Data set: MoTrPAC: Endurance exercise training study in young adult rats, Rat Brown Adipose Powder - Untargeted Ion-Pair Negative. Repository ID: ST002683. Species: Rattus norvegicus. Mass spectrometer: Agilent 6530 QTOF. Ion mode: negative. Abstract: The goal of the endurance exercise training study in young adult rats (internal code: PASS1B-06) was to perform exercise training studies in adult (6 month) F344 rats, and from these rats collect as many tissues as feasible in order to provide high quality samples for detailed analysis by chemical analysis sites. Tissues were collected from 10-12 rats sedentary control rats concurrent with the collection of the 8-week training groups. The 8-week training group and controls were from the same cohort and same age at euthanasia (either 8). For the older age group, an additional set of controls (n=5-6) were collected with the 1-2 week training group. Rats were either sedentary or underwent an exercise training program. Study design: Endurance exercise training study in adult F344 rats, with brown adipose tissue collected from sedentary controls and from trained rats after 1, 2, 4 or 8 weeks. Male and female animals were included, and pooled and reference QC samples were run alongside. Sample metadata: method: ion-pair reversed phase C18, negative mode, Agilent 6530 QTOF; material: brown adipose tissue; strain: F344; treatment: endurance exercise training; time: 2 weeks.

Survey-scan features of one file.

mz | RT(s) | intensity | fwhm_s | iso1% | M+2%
295.007 | 559 | 3.8e3 | 6 | - | -
909.081 | 559 | 3.3e3 | 5 | 24 | -
404.150 | 559 | 3.1e3 | 5 | - | -
232.010 | 559 | 2.9e3 | 12 | - | -
846.156 | 560 | 1.0e4 | 6 | 29 | -
1057.190 | 560 | 9.9e3 | 5 | 40 | 10
635.122 | 560 | 4.4e3 | 4 | 29 | -
528.024 | 560 | 4.0e3 | 5 | - | -
322.045 | 560 | 3.0e3 | 6 | - | -
558.074 | 560 | 2.6e3 | 5 | - | -
124.984 | 560 | 2.5e3 | 5 | - | -
761.042 | 560 | 2.2e3 | 4 | - | -
837.088 | 561 | 9.7e3 | 5 | 34 | -
1026.141 | 561 | 8.6e3 | 4 | 26 | 74
1048.123 | 561 | 6.7e3 | 4 | 39 | -
698.118 | 561 | 6.3e3 | 4 | 30 | -
1198.155 | 561 | 2.8e3 | 4 | - | -
1070.107 | 561 | 2.4e3 | 4 | - | -
1009.103 | 562 | 5.8e3 | 5 | 29 | -
987.120 | 562 | 5.4e3 | 5 | 34 | -
622.069 | 562 | 5.1e3 | 6 | 20 | -
626.051 | 562 | 5.0e3 | 6 | 19 | -
820.047 | 562 | 3.8e3 | 5 | - | -
689.047 | 562 | 3.2e3 | 6 | - | -
859.069 | 562 | 3.1e3 | 4 | - | -
1031.083 | 562 | 2.7e3 | 5 | - | -
1179.193 | 562 | 2.6e3 | 5 | 54 | -
1192.105 | 562 | 2.2e3 | 4 | - | -
133.014 | 563 | 9.7e3 | 7 | - | -
1131.102 | 563 | 8.8e3 | 5 | 34 | 19
1170.123 | 563 | 5.4e3 | 4 | 41 | -
643.117 | 563 | 3.6e3 | 7 | 48 | -
1153.083 | 563 | 2.9e3 | 5 | - | -
672.009 | 563 | 2.8e3 | 7 | - | -
1050.128 | 564 | 5.5e3 | 8 | 51 | 20
289.018 | 564 | 5.1e3 | 5 | - | -
1072.110 | 564 | 3.0e3 | 10 | 42 | -
707.015 | 566 | 6.6e3 | 7 | 25 | -
817.110 | 566 | 5.2e3 | 9 | 32 | 13
706.000 | 566 | 4.0e3 | 6 | - | -
704.043 | 566 | 3.7e3 | 7 | 22 | -
710.059 | 566 | 3.5e3 | 7 | - | -
953.138 | 566 | 3.0e3 | 7 | 49 | 24
644.030 | 566 | 3.0e3 | 8 | 19 | -
861.074 | 567 | 9.4e3 | 9 | 27 | 10
691.052 | 567 | 9.3e3 | 7 | 23 | 10
946.052 | 567 | 2.6e3 | 8 | 31 | -
1142.119 | 568 | 4.7e3 | 5 | 35 | 17
798.012 | 568 | 3.8e3 | 8 | 35 | -
224.024 | 568 | 3.1e3 | 4 | - | -
386.034 | 569 | 7.1e3 | 6 | 21 | -
614.129 | 569 | 4.6e3 | 5 | - | -
524.113 | 569 | 2.6e3 | 6 | - | -
174.041 | 570 | 7.4e3 | 6 | 9 | -
259.019 | 570 | 4.6e3 | 6 | - | -
363.035 | 570 | 2.2e3 | 7 | - | -
620.015 | 570 | 2.2e3 | 6 | - | -
663.086 | 571 | 3.1e3 | 5 | - | -
676.089 | 571 | 2.5e3 | 6 | 36 | 28
698.122 | 572 | 5.7e3 | 6 | 28 | -
799.109 | 573 | 4.4e3 | 7 | 28 | -
821.094 | 573 | 4.4e3 | 4 | 28 | -
1177.154 | 573 | 2.7e3 | 5 | 41 | -
686.123 | 573 | 2.3e3 | 6 | - | -
843.074 | 573 | 2.2e3 | 5 | 26 | -
673.052 | 574 | 8.8e3 | 6 | - | -
695.034 | 574 | 4.2e3 | 5 | - | -
610.057 | 574 | 3.9e3 | 6 | 25 | -
633.126 | 574 | 3.5e3 | 13 | 29 | -
467.091 | 575 | 6.2e3 | 6 | 33 | 21
143.992 | 575 | 2.6e3 | 14 | - | -
346.056 | 576 | 9.8e3 | 32 | - | -
703.063 | 576 | 3.6e3 | 4 | - | -
217.004 | 576 | 3.4e3 | 21 | - | -
640.067 | 576 | 3.0e3 | 6 | - | -
130.945 | 576 | 2.4e3 | 8 | - | -
749.190 | 577 | 8.0e3 | 6 | 28 | -
124.984 | 577 | 4.0e3 | 20 | - | -
404.150 | 578 | 6.2e3 | 7 | 22 | -
813.064 | 579 | 3.5e3 | 6 | 27 | -
656.032 | 579 | 2.3e3 | 6 | - | -
834.981 | 579 | 2.2e3 | 7 | 40 | -
1161.100 | 580 | 1.2e4 | 5 | 46 | 15
682.129 | 580 | 1.1e4 | 11 | 24 | 6
791.083 | 580 | 9.3e3 | 6 | 34 | 12
750.003 | 580 | 6.3e3 | 7 | 21 | -
687.051 | 580 | 5.8e3 | 6 | 30 | 10
659.008 | 580 | 4.3e3 | 6 | 27 | -
1183.081 | 580 | 4.1e3 | 5 | 34 | -
662.050 | 580 | 3.0e3 | 5 | - | -
905.129 | 580 | 2.7e3 | 5 | 51 | -
1155.084 | 580 | 2.7e3 | 5 | 37 | -
834.090 | 580 | 2.5e3 | 5 | - | -
382.101 | 580 | 2.5e3 | 6 | - | -
1177.068 | 580 | 2.3e3 | 5 | - | -
788.069 | 581 | 1.0e4 | 5 | 27 | 11
810.051 | 581 | 4.3e3 | 5 | 44 | -
590.091 | 582 | 1.2e4 | 9 | 21 | 5
1045.054 | 582 | 3.9e3 | 5 | 42 | -
885.042 | 583 | 7.2e3 | 5 | 27 | -
160.044 | 583 | 6.8e3 | 5 | 17 | -
115.004 | 583 | 5.6e3 | 4 | - | -
245.023 | 583 | 4.3e3 | 5 | - | -
907.024 | 583 | 4.1e3 | 5 | 25 | -
207.015 | 583 | 3.9e3 | 6 | - | -
135.031 | 583 | 3.3e3 | 7 | - | -
962.067 | 583 | 2.9e3 | 4 | - | -
672.023 | 583 | 2.8e3 | 4 | - | -
653.054 | 583 | 2.8e3 | 7 | 36 | -
242.047 | 583 | 2.2e3 | 6 | - | -
526.996 | 584 | 9.3e3 | 5 | 20 | -
464.000 | 584 | 5.1e3 | 6 | 15 | -
678.097 | 584 | 3.1e3 | 6 | 41 | -
393.007 | 584 | 3.0e3 | 5 | - | -
548.977 | 584 | 2.8e3 | 6 | - | -
649.994 | 585 | 2.5e3 | 4 | - | -
184.986 | 586 | 6.6e3 | 5 | - | -
59.015 | 586 | 6.5e3 | 12 | - | -
370.979 | 586 | 3.8e3 | 4 | - | -
928.062 | 587 | 9.6e3 | 4 | 30 | -
953.104 | 587 | 8.2e3 | 5 | 25 | -
543.082 | 587 | 7.5e3 | 4 | - | -
1185.092 | 587 | 6.5e3 | 4 | 39 | 22
457.015 | 587 | 5.4e3 | 5 | 15 | -
849.028 | 587 | 4.7e3 | 4 | - | -
950.043 | 587 | 4.5e3 | 4 | 28 | -
369.277 | 587 | 3.8e3 | 8 | 20 | -
697.147 | 587 | 3.7e3 | 12 | - | -
137.038 | 587 | 3.0e3 | 5 | - | -
975.087 | 587 | 2.8e3 | 4 | - | -
1146.071 | 587 | 2.2e3 | 4 | - | -
1100.165 | 588 | 4.9e3 | 4 | 44 | -
379.071 | 588 | 4.4e3 | 6 | - | -
554.089 | 588 | 3.1e3 | 4 | - | -
282.954 | 588 | 2.9e3 | 4 | - | -
195.993 | 588 | 2.8e3 | 7 | - | -
280.159 | 588 | 2.6e3 | 51 | - | -
124.008 | 588 | 2.3e3 | 4 | - | -
539.987 | 589 | 2.5e3 | 4 | - | -
477.040 | 589 | 2.4e3 | 5 | - | -
1051.072 | 589 | 2.4e3 | 4 | 43 | -
1057.954 | 590 | 5.1e3 | 3 | - | -
670.050 | 590 | 3.0e3 | 5 | - | -
216.910 | 590 | 2.7e3 | 4 | - | -
709.114 | 590 | 2.2e3 | 6 | - | -
194.928 | 591 | 1.2e4 | 7 | - | -
1001.985 | 591 | 4.1e3 | 4 | - | -
1022.215 | 591 | 2.9e3 | 4 | - | -
696.145 | 592 | 9.2e3 | 13 | - | -
904.017 | 592 | 7.0e3 | 4 | 25 | -
806.050 | 592 | 6.0e3 | 5 | - | -
760.071 | 592 | 3.6e3 | 3 | - | -
1107.144 | 592 | 2.8e3 | 7 | 64 | -
875.155 | 592 | 2.6e3 | 5 | - | -
1011.181 | 592 | 2.4e3 | 7 | 38 | -
424.125 | 592 | 2.3e3 | 6 | - | -
1026.096 | 593 | 8.5e3 | 5 | 41 | -
662.103 | 593 | 7.8e3 | 6 | 31 | -
1189.117 | 593 | 3.9e3 | 6 | - | -
771.079 | 593 | 3.5e3 | 6 | - | -
540.054 | 593 | 3.3e3 | 7 | 26 | -
725.099 | 593 | 3.2e3 | 6 | - | -
996.009 | 595 | 5.1e3 | 7 | - | -
545.975 | 595 | 4.5e3 | 8 | - | -
1169.097 | 595 | 3.9e3 | 8 | 40 | 23
1017.961 | 595 | 3.1e3 | 4 | - | -
787.999 | 596 | 1.2e4 | 6 | 22 | -
1135.110 | 596 | 6.2e3 | 6 | 45 | -
717.025 | 596 | 4.7e3 | 4 | - | -
905.963 | 596 | 4.4e3 | 6 | 40 | -
1089.129 | 596 | 4.1e3 | 6 | 44 | -
973.003 | 596 | 4.0e3 | 6 | - | -
951.019 | 596 | 2.8e3 | 5 | 29 | -
345.009 | 596 | 2.2e3 | 6 | - | -
1021.090 | 597 | 7.1e3 | 5 | 32 | 15
891.004 | 597 | 5.6e3 | 6 | 32 | -
526.967 | 597 | 3.9e3 | 8 | - | -
525.950 | 597 | 3.8e3 | 5 | - | -
441.040 | 597 | 3.5e3 | 5 | - | -
594.063 | 597 | 3.1e3 | 8 | - | -
868.071 | 597 | 2.7e3 | 6 | - | -
969.097 | 597 | 2.5e3 | 5 | 38 | -
1064.086 | 597 | 2.3e3 | 5 | - | -
637.058 | 598 | 5.5e3 | 8 | - | -
530.007 | 598 | 4.0e3 | 8 | 21 | -
869.050 | 598 | 3.9e3 | 5 | 21 | -
657.058 | 598 | 3.6e3 | 8 | 26 | -
980.932 | 598 | 3.2e3 | 6 | 44 | -
773.084 | 598 | 2.9e3 | 8 | 48 | -
532.982 | 599 | 1.1e4 | 7 | 16 | -
780.035 | 599 | 6.6e3 | 6 | 29 | -
353.003 | 599 | 4.4e3 | 9 | - | -
376.118 | 599 | 4.3e3 | 6 | 38 | -
918.998 | 599 | 4.2e3 | 7 | 44 | -
553.903 | 599 | 3.4e3 | 6 | 21 | 38
673.970 | 599 | 3.3e3 | 7 | 27 | 58
978.932 | 599 | 2.7e3 | 5 | - | -
659.042 | 599 | 2.5e3 | 8 | 23 | -
550.902 | 599 | 2.4e3 | 6 | - | -
912.984 | 599 | 2.4e3 | 8 | 48 | -
609.129 | 599 | 2.4e3 | 11 | - | -
1086.070 | 599 | 2.2e3 | 7 | 57 | -
353.006 | 600 | 4.4e3 | 7 | - | -
670.961 | 600 | 2.9e3 | 5 | 24 | -
617.960 | 600 | 2.8e3 | 8 | - | -
551.903 | 600 | 2.4e3 | 7 | - | -
640.031 | 601 | 1.0e4 | 5 | 30 | -
662.013 | 601 | 4.8e3 | 5 | - | -
405.029 | 602 | 5.5e3 | 5 | - | -
298.070 | 602 | 4.3e3 | 6 | - | -
405.073 | 602 | 3.6e3 | 6 | - | -
275.997 | 602 | 3.4e3 | 8 | - | -
435.959 | 602 | 2.8e3 | 6 | - | -
213.002 | 602 | 2.5e3 | 8 | - | -
805.145 | 603 | 6.0e3 | 6 | 44 | 18
297.980 | 603 | 2.2e3 | 7 | - | -
1089.186 | 604 | 1.1e4 | 6 | 41 | -
1111.168 | 604 | 7.3e3 | 5 | 41 | 27
604.106 | 604 | 3.4e3 | 6 | - | -
876.164 | 604 | 2.4e3 | 4 | 22 | -
706.121 | 605 | 6.1e3 | 7 | 23 | 16
389.079 | 605 | 5.7e3 | 6 | - | -
246.017 | 605 | 3.4e3 | 7 | - | -
1133.149 | 605 | 2.4e3 | 6 | 63 | 37
493.107 | 607 | 8.7e3 | 5 | 30 | 16
617.243 | 607 | 4.6e3 | 5 | 38 | -
938.194 | 607 | 4.4e3 | 6 | 44 | -
605.135 | 608 | 3.0e3 | 5 | 35 | -
871.229 | 609 | 5.3e3 | 6 | 39 | -
455.097 | 612 | 1.2e4 | 7 | 27 | 6
399.100 | 612 | 9.6e3 | 7 | 18 | 8
338.989 | 612 | 4.4e3 | 6 | - | -
964.228 | 612 | 3.6e3 | 6 | 53 | 22
644.145 | 612 | 2.9e3 | 5 | 28 | -
326.193 | 613 | 3.5e3 | 29 | - | -
540.073 | 613 | 2.6e3 | 6 | - | -
124.984 | 614 | 4.9e3 | 24 | - | -
467.182 | 615 | 3.0e3 | 5 | - | -
141.017 | 616 | 2.3e3 | 24 | - | -
161.913 | 616 | 2.2e3 | 8 | - | -
726.170 | 617 | 2.3e3 | 5 | - | -
422.088 | 618 | 7.0e3 | 6 | 27 | -
225.927 | 620 | 3.1e3 | 32 | - | -
443.252 | 621 | 2.3e3 | 9 | - | -
345.134 | 624 | 4.8e3 | 6 | 35 | -
289.068 | 624 | 2.6e3 | 5 | - | -
410.043 | 625 | 3.1e3 | 6 | - | -
285.073 | 626 | 8.5e3 | 6 | 13 | -
325.066 | 626 | 7.5e3 | 6 | - | -
388.060 | 626 | 3.4e3 | 6 | - | -
403.009 | 626 | 2.3e3 | 6 | - | -
638.868 | 626 | 2.2e3 | 18 | - | -
971.200 | 628 | 3.4e3 | 6 | 48 | -
464.099 | 629 | 5.6e3 | 5 | - | -
462.067 | 631 | 4.2e3 | 7 | 26 | -
493.107 | 631 | 2.7e3 | 6 | - | -
401.899 | 632 | 3.4e3 | 9 | - | -
484.049 | 632 | 2.4e3 | 5 | - | -
719.907 | 633 | 3.0e3 | 10 | 27 | -
486.876 | 633 | 2.9e3 | 9 | - | -
503.124 | 633 | 2.3e3 | 6 | - | -
571.854 | 633 | 2.2e3 | 9 | - | -
515.090 | 634 | 9.3e3 | 6 | 20 | -
713.258 | 634 | 8.9e3 | 5 | 62 | 19
798.234 | 634 | 5.9e3 | 4 | - | -
600.068 | 634 | 4.8e3 | 6 | - | -
509.141 | 634 | 3.6e3 | 5 | 39 | -
512.115 | 634 | 3.4e3 | 5 | - | -
883.214 | 634 | 3.0e3 | 4 | 47 | -
795.260 | 634 | 2.9e3 | 5 | - | -
685.046 | 634 | 2.7e3 | 5 | - | -
130.944 | 634 | 2.7e3 | 7 | - | -
912.084 | 634 | 2.3e3 | 4 | - | -
316.921 | 635 | 3.7e3 | 9 | - | -
650.924 | 635 | 3.0e3 | 9 | - | -
874.110 | 635 | 2.9e3 | 6 | - | -
896.093 | 635 | 2.5e3 | 5 | - | -
934.069 | 635 | 2.3e3 | 5 | 52 | -
594.049 | 635 | 2.3e3 | 6 | - | -
509.072 | 635 | 2.2e3 | 5 | - | -
612.948 | 636 | 7.3e3 | 10 | 21 | -
628.942 | 636 | 5.0e3 | 9 | 26 | -
634.930 | 636 | 3.7e3 | 9 | - | -
465.106 | 636 | 2.7e3 | 5 | - | -
735.903 | 636 | 2.5e3 | 8 | - | -
481.977 | 637 | 3.7e3 | 24 | - | -
991.111 | 637 | 2.4e3 | 3 | - | -
411.148 | 637 | 2.3e3 | 6 | - | -
962.900 | 637 | 2.2e3 | 4 | - | -
792.946 | 638 | 6.2e3 | 6 | 18 | -
347.149 | 638 | 5.9e3 | 5 | - | -
877.924 | 638 | 4.0e3 | 5 | - | -
1167.958 | 638 | 3.7e3 | 5 | 32 | -
1189.942 | 638 | 2.2e3 | 5 | - | -
1108.003 | 639 | 9.2e3 | 5 | 33 | 10
1129.986 | 639 | 7.2e3 | 6 | 38 | 18
1123.998 | 639 | 6.2e3 | 5 | 39 | -
1145.979 | 639 | 4.9e3 | 6 | 40 | -
679.969 | 639 | 3.8e3 | 6 | - | -
701.951 | 639 | 3.8e3 | 6 | 24 | -
1084.980 | 639 | 2.8e3 | 6 | - | -
786.930 | 639 | 2.3e3 | 6 | 33 | -
1062.999 | 639 | 2.3e3 | 6 | 44 | -
698.984 | 639 | 2.2e3 | 5 | - | -
1086.022 | 640 | 7.5e3 | 6 | 35 | 14
782.134 | 640 | 7.2e3 | 6 | 26 | -
1102.018 | 640 | 6.4e3 | 6 | 32 | -
1151.967 | 640 | 3.4e3 | 7 | 52 | -
678.953 | 640 | 3.2e3 | 6 | - | -
616.976 | 640 | 2.5e3 | 5 | - | -
793.101 | 641 | 7.8e3 | 5 | 33 | -
878.078 | 641 | 3.3e3 | 5 | - | -
1193.132 | 641 | 2.3e3 | 5 | 37 | -
976.086 | 643 | 3.7e3 | 7 | 44 | -
832.099 | 643 | 3.0e3 | 9 | 32 | -
593.021 | 644 | 6.9e3 | 6 | 28 | -
828.113 | 644 | 3.5e3 | 6 | 38 | -
885.091 | 644 | 3.4e3 | 5 | 35 | -
884.079 | 644 | 2.4e3 | 5 | - | -
1035.173 | 645 | 5.2e3 | 7 | 43 | 19
882.117 | 645 | 2.2e3 | 6 | 53 | -
574.895 | 646 | 3.1e3 | 12 | - | -
543.965 | 647 | 8.3e3 | 20 | - | -
577.903 | 647 | 2.6e3 | 10 | - | -
589.941 | 650 | 3.0e3 | 4 | - | -
577.924 | 650 | 2.4e3 | 4 | - | -
989.989 | 651 | 6.5e3 | 4 | 31 | -
1011.972 | 651 | 5.2e3 | 4 | - | -
1033.955 | 651 | 3.6e3 | 4 | - | -
980.048 | 652 | 9.0e3 | 4 | - | -
612.969 | 652 | 8.8e3 | 4 | - | -
1050.990 | 652 | 4.8e3 | 4 | - | -
426.036 | 652 | 4.1e3 | 4 | - | -
634.952 | 652 | 3.4e3 | 4 | - | -
1072.914 | 655 | 7.3e3 | 13 | 34 | -
625.938 | 655 | 2.3e3 | 18 | - | -
606.931 | 656 | 9.9e3 | 12 | 21 | 7
561.908 | 657 | 4.7e3 | 16 | 22 | 42
1042.952 | 657 | 4.5e3 | 10 | - | -
789.452 | 657 | 2.5e3 | 10 | - | -
1043.452 | 657 | 2.5e3 | 12 | - | -
885.112 | 658 | 1.0e4 | 7 | 55 | 23
1068.904 | 658 | 9.2e3 | 13 | 38 | 48
771.948 | 658 | 8.2e3 | 6 | 15 | -
1028.981 | 658 | 7.6e3 | 13 | 31 | 14
1031.962 | 658 | 4.2e3 | 6 | - | -
1028.003 | 658 | 3.8e3 | 9 | - | -
524.963 | 658 | 3.4e3 | 8 | - | -
778.459 | 658 | 2.3e3 | 7 | 56 | -
652.046 | 659 | 9.9e3 | 6 | 24 | -
521.008 | 659 | 5.7e3 | 11 | - | -
1023.975 | 659 | 3.0e3 | 10 | - | -
1159.040 | 659 | 2.9e3 | 6 | 29 | -
1035.469 | 660 | 2.5e3 | 11 | 33 | -
528.974 | 661 | 8.8e3 | 18 | 30 | -
739.203 | 662 | 4.4e3 | 18 | 38 | -
933.018 | 662 | 2.2e3 | 16 | - | -
835.041 | 663 | 8.2e3 | 7 | 30 | 8
748.116 | 663 | 6.8e3 | 6 | 32 | -
1050.430 | 663 | 2.3e3 | 8 | - | -
1058.944 | 663 | 2.2e3 | 13 | 33 | -
1063.900 | 664 | 4.9e3 | 10 | 41 | -
532.444 | 664 | 4.7e3 | 10 | 16 | -
556.904 | 664 | 2.9e3 | 9 | - | -
618.922 | 665 | 7.0e3 | 10 | - | -
576.911 | 666 | 4.7e3 | 12 | - | -
1061.423 | 666 | 3.1e3 | 8 | 37 | -
1087.877 | 667 | 1.2e4 | 9 | 34 | 14
1078.929 | 668 | 7.8e3 | 11 | 30 | 20
1109.861 | 668 | 4.2e3 | 7 | 30 | -
549.952 | 668 | 3.9e3 | 16 | 20 | -
640.903 | 668 | 2.7e3 | 10 | - | -
643.878 | 669 | 5.5e3 | 9 | 20 | -
426.022 | 669 | 3.8e3 | 62 | - | -
1122.894 | 669 | 2.7e3 | 9 | - | -
1100.912 | 670 | 4.2e3 | 8 | 35 | -
462.191 | 670 | 4.1e3 | 12 | 29 | 16
697.925 | 670 | 2.7e3 | 11 | 19 | -
749.925 | 671 | 7.0e3 | 13 | 51 | 20
749.249 | 671 | 3.5e3 | 5 | 35 | -
187.007 | 672 | 9.5e3 | 4 | - | -
634.929 | 672 | 7.6e3 | 9 | 13 | -
590.961 | 672 | 6.8e3 | 5 | - | -
719.908 | 672 | 5.6e3 | 8 | 19 | -
116.929 | 672 | 3.6e3 | 11 | - | -
130.993 | 672 | 3.3e3 | 8 | - | -
459.193 | 672 | 2.9e3 | 8 | - | -
194.989 | 673 | 6.6e3 | 7 | - | -
115.921 | 673 | 6.4e3 | 8 | - | -
100.934 | 673 | 5.9e3 | 11 | - | -
792.176 | 673 | 5.9e3 | 7 | 27 | -
63.993 | 673 | 5.2e3 | 10 | - | -
161.914 | 673 | 4.4e3 | 8 | - | -
395.150 | 673 | 4.0e3 | 10 | 31 | -
804.885 | 673 | 3.7e3 | 8 | 18 | -
132.924 | 674 | 1.1e4 | 10 | - | -
146.966 | 674 | 4.6e3 | 7 | - | -
967.121 | 674 | 2.5e3 | 5 | - | -
974.840 | 674 | 2.2e3 | 7 | - | -
800.145 | 675 | 9.1e3 | 6 | 35 | -
